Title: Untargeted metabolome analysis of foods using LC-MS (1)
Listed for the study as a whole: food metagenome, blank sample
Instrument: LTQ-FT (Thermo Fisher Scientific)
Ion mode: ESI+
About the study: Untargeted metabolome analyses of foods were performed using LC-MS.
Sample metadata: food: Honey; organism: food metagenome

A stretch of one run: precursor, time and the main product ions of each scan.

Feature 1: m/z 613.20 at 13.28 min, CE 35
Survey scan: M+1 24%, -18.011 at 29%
276.0425 (37), 288.7154 (100), 355.0348 (29), 410.3798 (35), 415.2035 (43), 450.6875 (66), 451.3403 (29), 517.4778 (41), 547.2653 (29), 594.6148 (55)

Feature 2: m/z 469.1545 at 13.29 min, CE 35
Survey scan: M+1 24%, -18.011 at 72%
197.9609 (37), 201.7811 (23), 203.2374 (21), 306.0530 (18), 308.0795 (29), 380.2184 (45), 434.2624 (32), 451.9538 (100), 452.6545 (42), 460.8543 (18)

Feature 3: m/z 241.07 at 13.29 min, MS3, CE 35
96.8535 (26), 116.9191 (19), 126.8963 (21), 149.2657 (7), 161.1423 (12), 163.0179 (9), 173.0088 (10), 195.0041 (100), 198.8543 (16), 213.2205 (53)

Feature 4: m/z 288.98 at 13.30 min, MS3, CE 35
117.3943 (17), 127.1287 (37), 171.0300 (28), 172.9428 (21), 190.1437 (31), 210.9568 (31), 213.1735 (100), 253.2822 (26), 260.8357 (16), 271.1005 (60)

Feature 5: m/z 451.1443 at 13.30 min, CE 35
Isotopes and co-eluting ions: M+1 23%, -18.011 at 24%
144.9171 (16), 162.9260 (42), 184.9503 (16), 213.0128 (54), 241.0436 (100), 253.0962 (24), 270.9504 (99), 289.0768 (82), 415.2365 (10), 432.9926 (47)

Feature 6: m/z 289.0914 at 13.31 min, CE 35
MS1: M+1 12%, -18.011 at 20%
126.9092 (24), 129.0676 (9), 145.0434 (11), 199.0058 (12), 223.1568 (10), 225.0288 (9), 229.0268 (13), 241.0971 (13), 253.1128 (32), 271.0452 (100)

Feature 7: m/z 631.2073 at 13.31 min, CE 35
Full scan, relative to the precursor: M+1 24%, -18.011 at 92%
271.1177 (29), 288.9102 (28), 306.9617 (82), 324.9511 (100), 433.0116 (33), 450.8602 (36), 468.9407 (100), 594.7850 (12), 612.4562 (17), 613.1978 (43)

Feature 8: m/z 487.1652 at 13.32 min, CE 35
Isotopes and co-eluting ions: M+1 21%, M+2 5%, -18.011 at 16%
288.8365 (15), 290.1303 (11), 290.9371 (15), 309.0862 (10), 324.8507 (49), 326.0807 (41), 327.0898 (100), 453.0093 (9), 459.0284 (9), 471.1085 (40)

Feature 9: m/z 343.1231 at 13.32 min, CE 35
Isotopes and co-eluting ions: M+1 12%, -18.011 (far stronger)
193.0542 (9), 216.8931 (12), 268.1552 (9), 271.0369 (9), 289.2449 (19), 301.0276 (9), 307.1226 (23), 315.3719 (10), 325.0033 (100), 326.0190 (11)

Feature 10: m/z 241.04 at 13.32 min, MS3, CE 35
82.9738 (14), 116.8774 (13), 135.0881 (11), 139.0322 (8), 172.9570 (8), 177.1576 (12), 195.1440 (100), 205.2422 (16), 213.0237 (58), 223.1274 (21)

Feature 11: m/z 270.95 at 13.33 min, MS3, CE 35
80.5173 (23), 111.0719 (50), 126.9389 (34), 202.6820 (94), 211.0486 (32), 225.0316 (100), 252.9761 (58)

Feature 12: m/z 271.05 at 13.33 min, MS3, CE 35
135.1964 (36), 169.1376 (25), 180.8410 (40), 200.8741 (43), 207.3091 (25), 223.1275 (74), 224.9843 (27), 235.1818 (41), 241.2697 (33), 253.1108 (100)

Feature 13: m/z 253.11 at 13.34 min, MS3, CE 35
94.9026 (18), 114.8313 (24), 125.0207 (31), 151.2910 (31), 181.3365 (18), 189.1047 (36), 194.9619 (17), 206.3647 (100), 225.1663 (26), 234.6863 (36)

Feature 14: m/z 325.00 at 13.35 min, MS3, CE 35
187.1370 (93), 201.3027 (20), 212.9295 (24), 228.0947 (17), 251.3836 (39), 266.8331 (15), 271.0432 (14), 289.0140 (10), 297.2606 (19), 307.1194 (100)

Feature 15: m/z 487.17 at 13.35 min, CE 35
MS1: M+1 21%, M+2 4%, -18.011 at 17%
162.9987 (2), 193.1218 (1), 270.7332 (2), 288.8671 (17), 306.8510 (11), 324.9993 (100), 415.0352 (1), 426.4995 (1), 451.2273 (5), 469.0968 (6)

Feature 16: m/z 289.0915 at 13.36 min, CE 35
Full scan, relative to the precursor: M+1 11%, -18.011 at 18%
126.9716 (20), 144.8559 (10), 193.1187 (9), 211.0506 (9), 222.9776 (13), 241.0945 (9), 242.9290 (20), 253.0703 (40), 260.9272 (9), 271.0681 (100)

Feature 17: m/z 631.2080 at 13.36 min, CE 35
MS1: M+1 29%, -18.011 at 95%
288.9652 (44), 307.0944 (100), 325.1196 (75), 433.2695 (26), 450.9821 (72), 468.4143 (43), 469.1743 (100), 595.1899 (48), 612.5353 (47), 613.3004 (82)

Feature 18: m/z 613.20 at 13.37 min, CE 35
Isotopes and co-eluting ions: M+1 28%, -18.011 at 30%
361.0219 (15), 450.2641 (37), 451.2105 (16), 458.6682 (17), 476.8065 (16), 552.1665 (19), 553.2910 (17), 576.6732 (37), 582.5106 (18), 594.3746 (100)

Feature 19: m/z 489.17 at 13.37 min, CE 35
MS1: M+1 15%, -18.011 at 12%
288.9884 (12), 289.9623 (10), 291.0193 (11), 309.1864 (13), 324.9584 (45), 325.9306 (28), 326.9306 (100), 453.2554 (35), 470.4799 (18), 471.2933 (41)

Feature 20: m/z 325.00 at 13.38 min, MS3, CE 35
106.4896 (4), 126.8801 (12), 144.7583 (6), 235.2922 (15), 252.0417 (8), 253.0740 (6), 258.7125 (9), 270.9275 (32), 289.0028 (100), 307.1891 (17)

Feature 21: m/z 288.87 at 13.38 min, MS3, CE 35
199.1264 (57), 271.1935 (100)

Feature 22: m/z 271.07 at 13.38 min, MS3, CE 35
164.9909 (28), 172.9989 (50), 181.0798 (41), 192.7739 (34), 207.1405 (38), 210.9371 (38), 235.0828 (65), 241.1382 (34), 243.1505 (93), 253.0754 (100)

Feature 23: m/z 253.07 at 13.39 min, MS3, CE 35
108.9942 (43), 127.0907 (100), 129.1063 (43), 162.9701 (41), 176.9051 (44), 183.2698 (40), 195.3197 (40), 207.1395 (79), 234.5288 (42), 235.1353 (93)

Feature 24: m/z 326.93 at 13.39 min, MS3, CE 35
152.9097 (18), 164.9420 (43), 225.3418 (27), 261.0796 (19), 273.1981 (24), 290.7439 (100), 308.9633 (48)

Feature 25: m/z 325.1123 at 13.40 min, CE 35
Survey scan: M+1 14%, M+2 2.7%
126.9596 (4), 144.9456 (8), 162.8550 (14), 216.9334 (4), 240.9413 (3), 253.0107 (7), 258.8813 (14), 270.9893 (22), 288.8238 (100), 307.1029 (13)

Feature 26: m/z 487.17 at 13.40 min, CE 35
253.1158 (3), 271.0585 (8), 276.7730 (5), 288.9135 (26), 307.2228 (6), 324.9422 (100), 397.4814 (4), 427.4018 (3), 433.1960 (4), 468.9490 (7)

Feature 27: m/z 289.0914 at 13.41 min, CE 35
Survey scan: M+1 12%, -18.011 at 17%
126.9084 (25), 199.1136 (13), 210.9004 (11), 223.0590 (11), 225.0663 (8), 228.9362 (11), 242.9221 (8), 253.1022 (39), 261.0995 (12), 271.0919 (100)

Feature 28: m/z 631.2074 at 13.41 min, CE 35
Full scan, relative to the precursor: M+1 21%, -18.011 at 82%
270.9395 (21), 289.0173 (34), 306.9018 (41), 325.0671 (100), 433.0260 (27), 451.4184 (12), 468.8167 (46), 469.4478 (12), 595.1158 (22), 613.3390 (31)

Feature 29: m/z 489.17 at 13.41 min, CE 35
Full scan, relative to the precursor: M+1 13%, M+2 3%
288.8853 (23), 290.3292 (14), 291.1359 (15), 325.0372 (37), 326.2561 (48), 327.0797 (100), 398.2966 (8), 453.0434 (13), 470.2404 (13), 471.4119 (47)

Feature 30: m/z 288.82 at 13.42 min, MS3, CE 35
126.9846 (39), 161.1498 (15), 173.0563 (17), 203.2386 (35), 207.0939 (21), 222.8346 (16), 252.3838 (73), 253.1447 (83), 270.3665 (16), 271.1880 (100)
